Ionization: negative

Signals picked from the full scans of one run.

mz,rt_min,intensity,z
424.756,9.68,3.0e0,-
100.932,9.69,3.1e1,-
137.006,9.69,3.1e1,-
183.015,9.69,1.0e1,-
101.938,9.69,9.1e0,-
293.171,9.69,2.0e0,-
160.839,9.70,2.3e1,-
146.941,9.70,1.3e1,-
172.828,9.70,1.3e1,-
164.836,9.70,1.0e1,-
127.867,9.71,2.9e1,-
125.927,9.71,1.6e1,-
617.621,9.71,2.0e0,-
114.937,9.72,1.2e1,-
155.870,9.72,9.1e0,-
215.872,9.72,6.1e0,-
118.990,9.72,6.1e0,-
190.920,9.73,6.1e0,-
965.374,9.73,2.0e0,-
176.905,9.73,3.0e0,-
143.987,9.74,4.1e0,-
145.932,9.75,9.6e0,-
151.873,9.75,7.1e0,-
183.017,9.76,1.3e1,-
146.935,9.76,1.2e1,-
218.869,9.76,8.1e0,-
117.930,9.77,2.1e1,-
168.990,9.77,1.3e1,-
311.174,9.77,4.1e0,-
128.929,9.77,4.1e0,-
165.848,9.78,7.1e0,-
143.860,9.78,7.1e0,-
229.017,9.78,4.1e0,-
127.872,9.78,2.6e1,-
112.982,9.78,7.3e0,-
208.826,9.78,6.1e0,-
125.873,9.79,4.1e1,-
162.983,9.79,1.5e1,-
141.864,9.79,1.2e1,-
183.012,9.79,1.0e1,-
164.839,9.79,7.6e0,-
171.886,9.79,4.1e0,-
107.910,9.79,2.0e0,-
117.927,9.80,2.6e1,-
137.895,9.80,5.1e0,-
142.873,9.80,2.0e0,-
114.932,9.82,1.5e1,-
144.926,9.82,1.1e1,-
168.834,9.83,9.1e0,-
161.919,9.83,5.2e0,-
118.014,9.83,3.0e0,-
163.922,9.84,4.1e0,-
124.889,9.84,3.0e0,-
272.766,9.84,3.0e0,-
127.869,9.84,2.3e1,-
406.273,9.84,6.5e0,-
195.808,9.86,1.6e1,-
114.937,9.86,1.5e1,-
174.831,9.86,9.1e0,-
677.117,9.86,5.1e0,-
103.923,9.87,1.7e1,-
162.978,9.87,1.5e1,-
368.975,9.88,2.0e1,-
118.931,9.88,9.5e0,-
101.941,9.88,7.1e0,-
178.973,9.89,1.4e1,-
153.871,9.89,1.2e1,-
164.835,9.89,1.0e1,-
162.840,9.91,2.2e1,-
352.860,9.92,4.1e0,-
100.930,9.93,2.0e1,-
117.929,9.94,1.8e1,-
113.928,9.94,6.1e0,-
851.474,9.94,2.0e0,-
199.803,9.94,1.5e1,-
134.984,9.94,1.2e1,-
123.905,9.94,6.1e0,-
110.948,9.94,3.0e0,-
406.258,9.95,5.1e0,-
142.950,9.95,2.0e0,-
126.880,9.96,4.1e0,-
333.766,9.97,3.0e0,-
155.872,9.98,1.2e1,-
101.941,9.98,8.8e0,-
134.892,9.99,1.8e1,-
143.863,9.99,1.0e1,-
173.869,9.99,9.1e0,-
164.844,9.99,8.1e0,-
188.899,10.00,5.1e0,-
174.829,10.01,1.0e1,-
122.889,10.01,6.1e0,-
1061.369,10.01,2.0e0,-
163.866,10.02,9.1e0,-
151.921,10.02,4.1e0,-
183.860,10.02,4.1e0,-
125.927,10.03,1.7e1,-
144.923,10.03,9.7e0,-
112.980,10.03,5.1e0,-
209.836,10.04,7.1e0,-
130.885,10.04,5.4e0,-
162.981,10.05,1.5e1,-
100.931,10.05,2.5e1,-
405.270,10.05,2.3e1,-
178.976,10.05,9.1e0,-
129.864,10.05,4.1e0,-
125.871,10.06,2.9e1,-
178.871,10.07,7.8e0,-
135.899,10.07,7.3e0,-
162.842,10.08,2.7e1,-
117.927,10.08,2.3e1,-
173.871,10.08,1.0e1,-
171.890,10.08,7.1e0,-
103.920,10.09,1.5e1,-
162.836,10.10,2.3e1,-
205.837,10.10,1.3e1,-
160.841,10.11,2.3e1,-
249.157,10.11,1.2e1,-
177.838,10.11,5.1e0,-
307.861,10.11,3.0e0,-
112.985,10.11,9.1e0,-
405.261,10.12,2.0e1,-
134.989,10.12,1.2e1,-
138.871,10.13,4.1e0,-
183.018,10.15,1.5e1,-
126.879,10.15,4.1e0,-
137.007,10.16,4.1e1,-
206.969,10.16,1.6e1,-
146.939,10.16,1.2e1,-
101.940,10.17,1.3e1,-
145.930,10.18,1.4e1,-
118.932,10.18,1.1e1,-
112.981,10.18,5.1e0,-
143.986,10.20,6.1e0,-
186.840,10.21,6.0e0,-
170.833,10.22,1.9e1,-
123.893,10.23,5.7e0,-
127.868,10.24,3.3e1,-
117.925,10.24,1.5e1,-
199.801,10.24,1.5e1,-
112.986,10.24,6.1e0,-
197.806,10.25,2.6e1,-
173.869,10.25,1.5e1,-
174.833,10.25,1.0e1,-
143.873,10.25,9.1e0,-
168.985,10.25,5.1e0,-
125.870,10.26,2.5e1,-
168.836,10.26,1.5e1,-
216.851,10.27,1.1e1,-
102.946,10.28,2.4e1,-
405.273,10.28,1.3e1,-
135.901,10.28,1.1e1,-
101.938,10.28,6.1e0,-
340.208,10.28,4.1e0,-
249.151,10.29,1.7e1,-
151.878,10.29,7.2e0,-
190.873,10.30,2.2e0,-
127.870,10.31,2.2e1,-
405.273,10.31,1.3e1,-
172.831,10.31,1.3e1,-
170.832,10.32,2.2e1,-
178.976,10.32,1.1e1,-
146.932,10.32,9.9e0,-
206.976,10.33,1.7e1,-
117.928,10.33,3.0e1,-
160.842,10.33,2.7e1,-
145.928,10.34,8.1e0,-
125.926,10.35,2.1e1,-
195.811,10.35,1.8e1,-
229.018,10.35,4.1e0,-
143.867,10.36,7.1e0,-
216.847,10.37,1.3e1,-
141.866,10.38,1.5e1,-
146.937,10.38,1.4e1,-
178.973,10.38,1.0e1,-
142.877,10.38,3.0e0,-
118.991,10.39,8.7e0,-
118.014,10.39,4.1e0,-
114.937,10.40,1.4e1,-
155.867,10.40,5.1e0,-
162.982,10.41,1.5e1,-
103.920,10.41,1.1e1,-
127.874,10.43,2.3e1,-
168.837,10.44,1.2e1,-
206.834,10.44,5.8e0,-
141.868,10.44,1.0e1,-
197.808,10.45,3.2e1,-
127.870,10.46,2.4e1,-
141.871,10.46,1.5e1,-
162.839,10.47,2.7e1,-
145.931,10.48,1.1e1,-
157.861,10.48,8.8e0,-
100.931,10.49,3.2e1,-
206.974,10.49,1.7e1,-
217.867,10.49,1.1e1,-
122.895,10.49,7.1e0,-
157.865,10.49,5.1e0,-
103.916,10.49,9.7e0,-
187.977,10.49,8.7e0,-
143.983,10.50,3.0e0,-
174.831,10.51,7.7e0,-
151.876,10.52,1.4e1,-
145.925,10.52,8.1e0,-
171.895,10.52,5.1e0,-
160.843,10.53,3.0e1,-
134.895,10.53,2.3e1,-
205.836,10.53,1.2e1,-
218.858,10.53,1.2e1,-
164.833,10.53,7.1e0,-
262.854,10.53,6.1e0,-
103.922,10.54,1.1e1,-
485.270,10.54,9.1e0,-
227.798,10.54,4.1e0,-
118.925,10.55,1.2e1,-
163.859,10.55,1.0e1,-
137.008,10.55,3.6e1,-
195.810,10.55,2.2e1,-
136.886,10.55,1.4e1,-
418.984,10.55,1.1e1,-
127.870,10.56,2.8e1,-
151.878,10.56,8.0e0,-
101.931,10.56,4.1e0,-
339.194,10.58,1.5e1,-
103.950,10.58,3.0e0,-
183.011,10.59,1.3e1,-
162.982,10.59,1.2e1,-
153.870,10.59,9.6e0,-
249.150,10.60,1.8e1,-
187.971,10.60,7.6e0,-
122.906,10.60,4.1e0,-
162.843,10.61,2.1e1,-
217.861,10.61,9.1e0,-
125.874,10.62,3.4e1,-
199.803,10.62,1.7e1,-
125.925,10.63,1.3e1,-
162.979,10.63,1.3e1,-
123.904,10.64,7.1e0,-
134.988,10.65,1.0e1,-
216.853,10.66,1.2e1,-
146.936,10.66,9.1e0,-
112.984,10.66,1.2e1,-
145.922,10.66,8.0e0,-
178.978,10.68,1.0e1,-
143.867,10.68,7.1e0,-
206.971,10.69,1.7e1,-
249.157,10.69,1.3e1,-
162.838,10.70,3.0e1,-
170.832,10.70,1.9e1,-
159.872,10.70,1.6e1,-
829.508,10.70,3.0e0,-
262.853,10.71,9.0e0,-
145.926,10.71,7.1e0,-
114.942,10.72,8.0e0,-
179.836,10.72,7.1e0,-
199.805,10.73,1.8e1,-
118.932,10.73,1.0e1,-
418.981,10.73,7.1e0,-
208.824,10.74,5.1e0,-
161.870,10.75,1.7e1,-
163.870,10.75,1.1e1,-
205.836,10.77,1.1e1,-
141.868,10.77,1.2e1,-
112.982,10.78,1.2e1,-
174.828,10.78,9.1e0,-
206.836,10.78,7.7e0,-
125.874,10.79,3.8e1,-
134.989,10.79,1.3e1,-
118.996,10.79,1.2e1,-
141.862,10.79,1.1e1,-
135.895,10.79,1.0e1,-
183.016,10.79,1.0e1,-
195.810,10.81,2.7e1,-
170.832,10.82,2.5e1,-
265.146,10.82,1.6e1,-
144.922,10.82,1.1e1,-
187.979,10.82,7.9e0,-
197.810,10.83,4.5e1,-
173.869,10.84,1.2e1,-
125.930,10.84,9.1e0,-
178.855,10.84,8.5e0,-
102.950,10.85,2.2e1,-
136.892,10.85,1.7e1,-
122.894,10.86,7.7e0,-
164.836,10.88,1.0e1,-
125.875,10.88,2.9e1,-
134.985,10.88,1.3e1,-
112.989,10.88,6.1e0,-
152.897,10.88,5.1e0,-
145.920,10.88,5.1e0,-
485.288,10.89,1.0e1,-
145.929,10.89,6.1e0,-
195.807,10.90,2.2e1,-
162.840,10.91,3.2e1,-
265.145,10.91,1.8e1,-
146.939,10.91,1.4e1,-
179.841,10.92,9.4e0,-
168.983,10.92,7.7e0,-
118.927,10.92,7.1e0,-
127.872,10.93,2.8e1,-
103.920,10.93,1.8e1,-
102.947,10.93,1.7e1,-
174.880,10.93,6.1e0,-
141.866,10.95,1.1e1,-
165.850,10.95,5.1e0,-
160.840,10.96,3.1e1,-
112.980,10.96,7.1e0,-
136.893,10.97,9.1e0,-
127.867,10.98,2.4e1,-
199.805,10.98,1.9e1,-
123.903,10.98,5.1e0,-
217.862,10.98,5.1e0,-
337.214,10.99,4.1e0,-
172.829,11.01,2.0e1,-
187.980,11.01,5.7e0,-
174.870,11.02,1.1e1,-
117.927,11.03,2.5e1,-
129.867,11.03,9.6e0,-
169.891,11.03,7.1e0,-
113.924,11.03,3.0e0,-
265.147,11.04,1.9e1,-
187.851,11.04,1.0e1,-
112.985,11.04,8.1e0,-
157.863,11.04,7.8e0,-
178.980,11.04,1.3e1,-
134.987,11.04,1.0e1,-
125.873,11.05,3.6e1,-
141.863,11.05,1.1e1,-
197.808,11.06,3.7e1,-
405.260,11.06,1.7e1,-
146.939,11.06,9.6e0,-
173.874,11.07,6.8e0,-
167.877,11.08,3.0e0,-
160.845,11.09,2.4e1,-
162.978,11.09,1.3e1,-
150.906,11.10,6.1e0,-
127.869,11.10,3.1e1,-
209.834,11.10,5.9e0,-
118.994,11.11,9.0e0,-
134.985,11.12,7.1e0,-
195.811,11.13,2.6e1,-
163.860,11.13,1.1e1,-
153.875,11.13,9.1e0,-
197.807,11.14,3.6e1,-
162.839,11.15,2.7e1,-
485.286,11.15,9.3e0,-
174.828,11.15,8.3e0,-
101.941,11.15,4.1e0,-
207.838,11.16,1.1e1,-
206.972,11.17,1.5e1,-
205.838,11.17,1.2e1,-
146.934,11.17,1.0e1,-
100.929,11.18,2.7e1,-
118.991,11.18,1.0e1,-
135.900,11.18,7.5e0,-
206.825,11.18,5.8e0,-
118.930,11.19,9.1e0,-
160.840,11.20,3.2e1,-
127.873,11.20,2.4e1,-
265.146,11.20,2.3e1,-
199.802,11.20,1.9e1,-
172.829,11.20,1.6e1,-
141.868,11.21,1.1e1,-
143.866,11.21,7.8e0,-
165.845,11.22,5.1e0,-
134.893,11.23,2.4e1,-
102.950,11.23,2.0e1,-
195.808,11.24,2.6e1,-
159.870,11.24,1.4e1,-
272.785,11.24,8.1e0,-
144.900,11.24,5.1e0,-
197.811,11.25,3.3e1,-
297.154,11.25,1.7e1,-
137.008,11.26,3.6e1,-
127.869,11.26,2.4e1,-
134.897,11.26,2.2e1,-
153.871,11.27,1.1e1,-
112.985,11.27,6.1e0,-
167.882,11.27,4.1e0,-
125.928,11.28,1.4e1,-
186.846,11.29,5.1e0,-
114.938,11.30,1.2e1,-
173.866,11.30,7.9e0,-
297.149,11.31,1.6e1,-
125.872,11.31,3.5e1,-
160.841,11.31,2.5e1,-
170.838,11.31,2.2e1,-
112.978,11.32,6.7e0,-
266.143,11.32,6.1e0,-
122.894,11.32,5.1e0,-
162.835,11.33,2.1e1,-
141.871,11.33,1.3e1,-
485.278,11.34,1.3e1,-
172.830,11.35,2.5e1,-
118.926,11.36,8.3e0,-
118.989,11.36,8.1e0,-
406.258,11.36,8.1e0,-
117.928,11.37,2.7e1,-
103.918,11.37,9.1e0,-
112.988,11.37,7.5e0,-
128.927,11.37,3.0e0,-
143.867,11.38,1.4e1,-
